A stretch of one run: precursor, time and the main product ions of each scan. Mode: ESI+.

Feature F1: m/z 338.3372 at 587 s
mz  relative abundance
57.069  12
67.054  19
69.069  100
71.085  29
72.080  17
79.053  20
81.070  63
83.085  77
84.087  12
85.101  17
86.059  25
86.097  24
88.076  38
91.053  20
93.070  64
95.085  93
97.064  67
97.101  67
100.075  19
102.090  34
107.085  55
108.089  12
109.101  30
111.079  25
111.114  19
114.091  30
116.109  13
121.100  45
125.096  31
128.107  12
135.116  56
139.111  28
149.132  23
214.217  13
296.335  20
338.338  21

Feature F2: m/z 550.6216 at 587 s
mz  relative abundance
208.097  5
223.062  11
251.092  5
305.210  6
547.342  7
550.628  100

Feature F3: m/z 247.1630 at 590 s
mz  relative abundance
66.033  6
74.937  4
83.057  6
107.060  19
118.965  6
124.086  100
148.086  33
149.092  10
165.115  9
204.862  4

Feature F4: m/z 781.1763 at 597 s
mz  relative abundance
73.047  2
149.043  2
190.898  2
216.952  2
223.064  5
225.057  3
242.850  3
247.130  2
266.994  4
268.995  2
281.048  5
283.044  2
285.009  2
286.006  3
297.084  2
299.062  3
300.071  7
301.063  5
341.014  4
342.774  2
355.067  8
356.073  9
357.067  11
358.064  4
359.025  2
360.029  4
361.027  4
371.091  2
372.101  5
373.100  5
429.088  3
430.094  3
431.090  2
432.091  4
446.116  4
781.188  100

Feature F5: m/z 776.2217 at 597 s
mz  relative abundance
216.920  5
223.064  32
224.067  12
225.044  7
239.090  8
266.998  11
281.049  14
285.004  15
286.009  5
297.081  17
299.060  34
300.059  12
301.062  6
341.016  14
342.011  6
355.070  100
356.069  43
357.071  21
359.029  30
360.028  12
361.023  6
371.103  48
372.101  21
373.095  8
416.039  5
429.087  36
430.086  23
431.084  17
445.118  26
446.123  6
503.098  6

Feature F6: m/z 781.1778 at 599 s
mz  relative abundance
167.055  1
190.903  1
216.924  1
223.062  5
224.071  1
225.060  2
281.053  2
282.054  2
284.805  1
285.007  2
286.009  2
297.078  1
299.061  5
300.062  3
301.058  3
342.019  1
355.071  9
356.071  15
357.069  11
358.070  2
359.027  3
360.029  4
361.027  4
371.102  5
372.101  6
373.098  5
374.094  2
375.079  1
429.090  4
430.094  3
431.087  4
432.087  1
445.120  2
446.118  1
504.109  1
781.188  100

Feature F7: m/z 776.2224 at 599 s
mz  relative abundance
73.047  5
149.041  4
167.054  7
223.062  33
226.041  4
281.050  14
282.050  4
285.009  13
297.082  14
298.081  5
299.061  30
300.063  8
301.059  9
302.060  4
341.019  14
342.011  4
355.070  100
356.070  28
357.065  17
358.068  8
359.029  28
360.027  7
361.018  4
371.103  65
372.102  20
373.096  13
374.099  6
415.039  8
429.089  23
430.088  13
431.083  9
445.123  13
446.122  6
447.116  4
503.099  6
504.101  6

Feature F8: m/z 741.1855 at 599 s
mz  relative abundance
73.046  16
107.971  6
147.068  14
149.045  29
150.045  6
167.055  30
221.085  12
222.083  8
225.043  16
239.094  33
240.099  10
281.055  27
283.048  6
299.062  100
300.068  19
301.060  22
328.966  7
343.013  7
344.974  22
355.070  26
356.075  13
357.089  7
359.029  46
360.030  9
361.021  10
415.038  24
416.032  7
417.027  9
429.089  14
438.290  9
466.296  7
467.812  6
468.316  8
496.334  6
503.115  7
670.457  10

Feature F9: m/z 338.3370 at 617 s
mz  relative abundance
67.053  23
69.069  80
71.085  28
72.082  14
79.053  51
81.070  81
83.049  13
83.085  80
84.085  12
85.099  25
86.059  37
86.096  15
91.054  33
93.070  45
95.084  100
97.063  61
97.101  60
100.075  39
100.111  14
107.085  48
109.100  56
110.103  11
111.080  55
111.117  15
114.090  37
121.101  49
123.118  20
125.098  17
128.106  19
135.117  39
139.111  30
149.130  21
153.128  23
296.330  12
303.304  16
338.339  11

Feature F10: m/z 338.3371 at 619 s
mz  relative abundance
55.054  9
67.051  8
69.069  100
70.066  8
71.084  19
72.080  12
79.053  34
81.069  46
83.049  20
83.085  96
84.087  11
85.100  17
86.061  18
86.096  15
91.053  9
93.070  63
95.084  54
97.064  60
97.101  49
98.107  8
100.076  45
107.085  33
109.100  47
111.081  32
111.115  14
113.096  8
114.092  41
121.101  46
125.098  11
135.116  30
139.109  9
149.132  17
153.127  10
163.149  12
191.182  10
296.331  20

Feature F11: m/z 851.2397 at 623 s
mz  relative abundance
115.964  4
149.045  5
207.032  4
223.065  21
224.065  8
226.046  4
239.095  4
251.088  3
281.048  11
285.011  4
297.080  12
299.064  29
300.066  10
341.019  9
343.026  5
355.069  100
355.158  3
356.070  31
357.067  22
359.027  24
360.033  7
361.027  9
362.019  3
371.100  58
372.106  15
373.096  13
374.097  6
415.035  4
429.088  35
430.085  9
431.092  14
445.118  20
446.128  10
447.120  8
503.105  3
504.108  4

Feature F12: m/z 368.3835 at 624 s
mz  relative abundance
88.077  10
97.063  4
107.089  4
123.044  5
138.033  4
172.167  7
177.055  4
267.100  5
284.295  6
368.388  100

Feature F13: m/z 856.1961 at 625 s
mz  relative abundance
73.046  6
223.063  18
224.061  10
225.062  14
282.049  6
285.012  11
297.087  15
298.085  15
299.063  26
300.064  16
301.058  12
341.020  9
355.072  59
356.071  63
357.070  62
358.070  17
359.032  11
360.031  13
361.026  17
371.101  44
372.101  32
373.101  50
374.101  19
375.097  10
429.085  20
430.090  13
431.091  14
432.083  15
433.088  10
445.121  9
446.121  17
447.117  16
448.123  12
505.106  6
521.131  6
856.206  100

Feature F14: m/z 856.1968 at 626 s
mz  relative abundance
149.044  10
167.057  9
223.066  12
224.065  7
225.055  8
227.039  5
282.056  5
283.054  6
285.012  9
297.084  11
299.068  25
300.063  11
301.059  17
343.012  5
355.070  80
356.069  40
357.070  63
358.073  21
359.034  13
360.029  11
361.032  18
371.103  40
372.103  28
373.103  34
374.096  12
375.099  6
429.090  12
430.090  17
431.084  18
432.086  13
433.082  6
445.120  7
446.118  9
447.121  13
448.115  7
856.208  100

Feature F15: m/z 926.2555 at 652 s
mz  relative abundance
167.052  9
209.082  4
216.916  4
223.064  21
239.092  5
281.049  7
282.052  7
295.101  6
297.082  11
298.081  10
299.060  19
300.068  5
301.055  5
341.020  6
355.069  93
356.071  33
357.064  14
359.035  12
360.029  8
371.100  100
372.102  41
373.100  25
374.090  7
416.034  4
429.089  56
430.094  24
431.085  10
432.085  5
433.047  5
445.119  31
446.122  16
447.122  11
504.104  6
794.559  5

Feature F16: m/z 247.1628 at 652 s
mz  relative abundance
80.948  5
83.060  14
107.060  11
124.087  100
135.970  9
148.087  12
165.110  5

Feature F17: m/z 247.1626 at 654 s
mz  relative abundance
83.057  10
107.059  17
108.070  7
124.086  100
125.090  6
135.968  12
148.086  16
166.119  5

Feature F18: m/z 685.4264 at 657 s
mz  relative abundance
226.950  37
237.112  100
283.098  30
333.095  41
395.168  31
399.195  45
519.023  34
627.558  37
683.625  68

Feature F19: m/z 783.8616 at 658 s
mz  relative abundance
99.079  12
175.131  7
186.128  6
206.146  7
216.923  14
226.950  9
244.165  12
351.225  6
409.266  8
409.770  7
411.163  6
442.995  5
466.300  6
467.304  8
496.850  6
505.353  7
525.338  7
552.845  6
563.378  7
583.404  6
781.196  9
781.515  6
782.192  10
783.873  100

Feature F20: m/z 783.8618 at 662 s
mz  relative abundance
124.089  61
205.046  56
228.816  99
273.190  48
306.208  46
313.203  52
322.201  76
327.177  48
352.900  47
392.146  47
409.776  51
438.786  59
467.310  89
525.852  63
734.289  48
781.509  63
781.704  61
782.194  100

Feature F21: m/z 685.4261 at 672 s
mz  relative abundance
64.977  58
161.021  63
216.919  64
226.950  100
250.952  58
283.123  77
309.134  60
323.146  68
437.197  57
627.577  70
683.437  62
683.548  57

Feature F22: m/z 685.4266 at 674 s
mz  relative abundance
685.438  100

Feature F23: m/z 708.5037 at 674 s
mz  relative abundance
137.057  6
216.926  9
226.951  9
228.165  6
263.159  6
272.979  5
273.111  6
323.149  5
418.991  7
439.197  6
495.269  29
496.276  21
551.333  82
552.332  36
607.391  61
608.402  55
609.386  8
663.456  100
664.456  29
665.467  6

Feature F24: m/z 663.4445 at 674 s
mz  relative abundance
123.044  6
158.963  7
195.103  5
226.949  10
319.046  5
329.154  5
383.140  5
407.052  4
439.201  15
495.268  100
496.270  43
551.329  60
552.336  20
607.391  19
608.394  17
661.558  5
663.452  15

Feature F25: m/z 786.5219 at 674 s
mz  relative abundance
122.096  35
124.087  95
125.088  10
216.922  8
379.171  6
439.198  8
495.263  11
496.258  5
551.327  20
552.320  10
607.389  30
608.393  20
663.452  19
664.456  9
666.459  6
783.540  75
783.798  6
783.874  100
784.203  46
784.323  7
784.413  6
784.550  30
784.884  13

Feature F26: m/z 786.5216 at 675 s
mz  relative abundance
122.096  43
124.087  100
125.071  3
125.090  9
193.087  5
252.874  3
277.103  3
495.263  7
551.333  17
552.329  12
607.396  32
608.405  10
663.456  17
664.455  9
665.460  4
783.541  37
783.875  42
784.209  42
784.547  17
784.876  12

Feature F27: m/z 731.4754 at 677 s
mz  relative abundance
216.918  3
226.949  5
367.182  4
685.450  5
686.439  82
687.446  100
688.447  26
689.460  4

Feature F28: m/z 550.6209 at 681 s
mz  relative abundance
90.976  100
158.965  45
165.048  25
193.081  66
197.093  26
267.123  28
319.107  26
319.188  26
548.361  33

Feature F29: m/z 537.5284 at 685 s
mz  relative abundance
103.015  6
123.041  4
200.952  8
209.081  4
281.295  18
282.281  100
283.284  18
299.308  13
300.312  8
311.294  3
333.204  4
535.283  5

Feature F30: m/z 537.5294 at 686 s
mz  relative abundance
90.978  7
162.997  4
177.090  4
181.088  4
209.078  5
216.926  4
221.113  5
245.084  4
254.248  3
267.127  3
275.090  5
281.296  17
282.281  100
283.280  13
299.308  12
300.303  3
318.790  5
336.802  4
353.194  3
355.189  4
535.281  4
535.318  3
537.533  4

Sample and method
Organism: Homo sapiens
Instrument: maXis
Preparation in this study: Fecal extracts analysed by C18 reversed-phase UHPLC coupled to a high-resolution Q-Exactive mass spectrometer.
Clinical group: Crohn's disease
Material: feces
Title: IBD Severity Part 2 Human Samples
Tags: Human, IBD, Fecal, Serum
Accession: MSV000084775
